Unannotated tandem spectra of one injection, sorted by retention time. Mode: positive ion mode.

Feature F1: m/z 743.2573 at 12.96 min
743.259 | 1.000
467.312 | 0.052
409.272 | 0.052
525.356 | 0.051
496.330 | 0.047
438.293 | 0.045
175.134 | 0.041
737.503 | 0.041
117.093 | 0.040
431.280 | 0.038
679.458 | 0.038
583.401 | 0.032
650.427 | 0.031
548.363 | 0.028

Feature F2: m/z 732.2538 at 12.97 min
732.252 | 1.000
728.746 | 0.086
695.477 | 0.081
728.998 | 0.076
695.725 | 0.066
562.369 | 0.051
729.246 | 0.041
728.493 | 0.038
215.149 | 0.036
446.286 | 0.036
117.091 | 0.035
482.317 | 0.035
563.380 | 0.033
410.259 | 0.032

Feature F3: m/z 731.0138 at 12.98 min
728.497 | 1.000
728.999 | 0.670
728.746 | 0.547
728.091 | 0.412
695.982 | 0.404
695.474 | 0.378
729.246 | 0.376
591.394 | 0.334
446.286 | 0.331
584.888 | 0.327
526.353 | 0.316
562.371 | 0.309
569.380 | 0.307
417.271 | 0.303

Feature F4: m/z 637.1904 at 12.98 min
637.190 | 1.000
525.359 | 0.082
612.418 | 0.080
467.310 | 0.075
496.336 | 0.061
438.290 | 0.060
409.268 | 0.058
554.392 | 0.055
496.840 | 0.052
331.220 | 0.044
447.297 | 0.042
342.228 | 0.038
380.252 | 0.037
313.210 | 0.036

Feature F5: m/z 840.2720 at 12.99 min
496.335 | 1.000
525.357 | 0.919
467.313 | 0.878
438.293 | 0.833
554.377 | 0.805
583.401 | 0.775
612.422 | 0.613
554.879 | 0.562
467.816 | 0.559
409.270 | 0.527
795.551 | 0.496
496.838 | 0.456
583.900 | 0.448
438.794 | 0.443

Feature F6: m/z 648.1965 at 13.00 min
648.195 | 1.000
467.314 | 0.072
409.270 | 0.065
646.034 | 0.047
438.291 | 0.042
554.374 | 0.039
518.348 | 0.036
460.304 | 0.035
431.281 | 0.035
402.259 | 0.033
496.328 | 0.032
525.358 | 0.031
646.237 | 0.030
380.248 | 0.029

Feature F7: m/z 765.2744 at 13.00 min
765.272 | 1.000
467.314 | 0.089
525.356 | 0.078
496.332 | 0.071
554.373 | 0.067
438.293 | 0.064
641.441 | 0.062
409.271 | 0.062
380.252 | 0.060
612.419 | 0.060
583.399 | 0.054
525.861 | 0.050
583.898 | 0.050
496.838 | 0.047

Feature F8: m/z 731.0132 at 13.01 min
728.495 | 1.000
728.289 | 0.620
728.746 | 0.593
475.313 | 0.527
695.975 | 0.494
728.695 | 0.473
695.729 | 0.454
729.004 | 0.452
729.239 | 0.420
728.080 | 0.417
695.481 | 0.380
584.391 | 0.368
496.332 | 0.364
554.375 | 0.362

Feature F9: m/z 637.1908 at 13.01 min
637.190 | 1.000
467.317 | 0.081
525.356 | 0.076
409.271 | 0.070
496.330 | 0.064
554.381 | 0.049
438.793 | 0.049
438.292 | 0.042
583.399 | 0.042
525.865 | 0.040
389.253 | 0.039
505.342 | 0.036
467.812 | 0.036
621.424 | 0.035

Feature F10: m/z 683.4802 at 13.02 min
525.356 | 1.000
681.251 | 0.920
409.271 | 0.912
681.456 | 0.885
467.312 | 0.804
554.379 | 0.691
417.266 | 0.688
504.331 | 0.601
591.395 | 0.595
496.328 | 0.587
525.856 | 0.578
679.461 | 0.575
447.296 | 0.564
562.377 | 0.542

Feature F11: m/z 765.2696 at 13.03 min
765.269 | 1.000
525.354 | 0.083
467.315 | 0.075
554.374 | 0.070
583.401 | 0.069
612.417 | 0.066
438.293 | 0.066
496.335 | 0.060
496.837 | 0.056
727.451 | 0.053
409.270 | 0.052
641.437 | 0.049
380.251 | 0.046
670.457 | 0.045

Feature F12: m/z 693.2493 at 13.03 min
467.311 | 1.000
409.266 | 0.970
438.288 | 0.841
410.260 | 0.798
468.304 | 0.785
380.252 | 0.760
555.369 | 0.757
584.389 | 0.756
526.351 | 0.679
496.334 | 0.676
583.395 | 0.640
613.405 | 0.638
554.378 | 0.630
525.353 | 0.625

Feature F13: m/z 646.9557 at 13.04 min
460.308 | 1.000
438.292 | 0.848
576.386 | 0.790
518.346 | 0.664
583.401 | 0.655
489.323 | 0.611
431.285 | 0.597
409.269 | 0.585
496.336 | 0.567
525.358 | 0.559
467.313 | 0.535
554.375 | 0.506
518.847 | 0.482
525.860 | 0.479

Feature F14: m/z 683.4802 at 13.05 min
496.331 | 1.000
438.295 | 0.985
554.373 | 0.809
467.313 | 0.767
583.397 | 0.744
409.267 | 0.709
562.374 | 0.687
681.260 | 0.608
591.395 | 0.586
447.293 | 0.578
533.353 | 0.571
525.857 | 0.562
438.792 | 0.560
525.356 | 0.551

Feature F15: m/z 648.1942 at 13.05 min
648.193 | 1.000
431.283 | 0.068
525.351 | 0.057
467.313 | 0.053
646.034 | 0.048
518.348 | 0.042
409.267 | 0.036
634.436 | 0.036
117.092 | 0.035
576.387 | 0.034
438.288 | 0.034
646.239 | 0.034
583.395 | 0.032
525.857 | 0.031

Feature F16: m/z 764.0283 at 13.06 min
525.354 | 1.000
743.506 | 0.881
554.373 | 0.852
743.257 | 0.781
409.268 | 0.766
467.312 | 0.762
743.753 | 0.761
496.332 | 0.627
670.459 | 0.597
636.406 | 0.583
612.922 | 0.570
612.412 | 0.558
380.249 | 0.557
583.397 | 0.553

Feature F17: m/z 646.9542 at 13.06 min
525.351 | 1.000
438.291 | 0.894
496.335 | 0.839
576.383 | 0.799
409.272 | 0.787
587.549 | 0.787
547.363 | 0.701
402.265 | 0.673
467.311 | 0.638
583.901 | 0.638
554.370 | 0.634
460.303 | 0.583
518.344 | 0.583
487.320 | 0.571

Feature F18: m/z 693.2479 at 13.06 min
409.269 | 1.000
496.334 | 0.874
438.290 | 0.792
467.311 | 0.690
613.411 | 0.606
554.373 | 0.562
583.396 | 0.562
555.361 | 0.556
497.331 | 0.531
690.261 | 0.522
642.429 | 0.521
554.875 | 0.503
525.354 | 0.489
526.848 | 0.458

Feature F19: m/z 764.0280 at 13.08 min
496.334 | 1.000
467.312 | 0.927
554.374 | 0.871
641.438 | 0.835
525.358 | 0.732
438.287 | 0.681
612.419 | 0.677
743.507 | 0.665
409.270 | 0.618
636.409 | 0.618
583.400 | 0.605
583.899 | 0.584
490.309 | 0.571
117.090 | 0.568

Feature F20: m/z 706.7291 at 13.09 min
706.729 | 1.000
467.309 | 0.092
606.394 | 0.072
432.272 | 0.069
461.291 | 0.067
409.271 | 0.067
467.817 | 0.066
664.441 | 0.063
496.333 | 0.062
583.394 | 0.057
490.316 | 0.057
563.385 | 0.055
554.882 | 0.054
438.286 | 0.052

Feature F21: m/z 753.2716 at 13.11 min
467.307 | 1.000
117.092 | 0.818
583.393 | 0.787
525.355 | 0.783
554.375 | 0.761
438.287 | 0.742
612.413 | 0.740
175.132 | 0.738
380.251 | 0.691
583.897 | 0.663
371.237 | 0.640
525.849 | 0.640
157.106 | 0.632
186.126 | 0.581

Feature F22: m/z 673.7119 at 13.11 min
673.707 | 1.000
467.312 | 0.088
395.254 | 0.087
496.334 | 0.087
583.396 | 0.067
467.811 | 0.066
525.855 | 0.063
487.330 | 0.063
409.269 | 0.062
453.291 | 0.061
108.084 | 0.056
115.077 | 0.056
525.354 | 0.055
438.287 | 0.054

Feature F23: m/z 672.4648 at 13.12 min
117.093 | 1.000
482.317 | 0.791
496.330 | 0.773
575.502 | 0.734
540.355 | 0.712
612.417 | 0.694
511.331 | 0.654
467.314 | 0.615
453.293 | 0.601
438.285 | 0.579
569.381 | 0.565
438.795 | 0.518
477.306 | 0.518
641.438 | 0.514

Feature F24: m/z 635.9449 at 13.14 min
226.950 | 1.000
158.964 | 0.440
496.331 | 0.314
380.249 | 0.271
467.307 | 0.269
554.372 | 0.257
409.270 | 0.245
621.422 | 0.235
583.393 | 0.233
438.281 | 0.208
525.348 | 0.190
351.226 | 0.151
362.931 | 0.144
409.771 | 0.139

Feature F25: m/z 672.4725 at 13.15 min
438.292 | 1.000
226.950 | 0.841
670.458 | 0.793
158.966 | 0.659
453.295 | 0.642
175.133 | 0.603
467.313 | 0.573
361.222 | 0.543
447.287 | 0.504
554.381 | 0.496
496.332 | 0.431
200.950 | 0.422
186.129 | 0.418
371.240 | 0.414

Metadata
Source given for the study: food metagenome
Instrument: maXis
Material: food
Method: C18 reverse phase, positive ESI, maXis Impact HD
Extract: ethanol-water
Study: GFOP - Food - Plate1-26;28
Tags: Food, Global FoodOmics, GFOP, Beverage
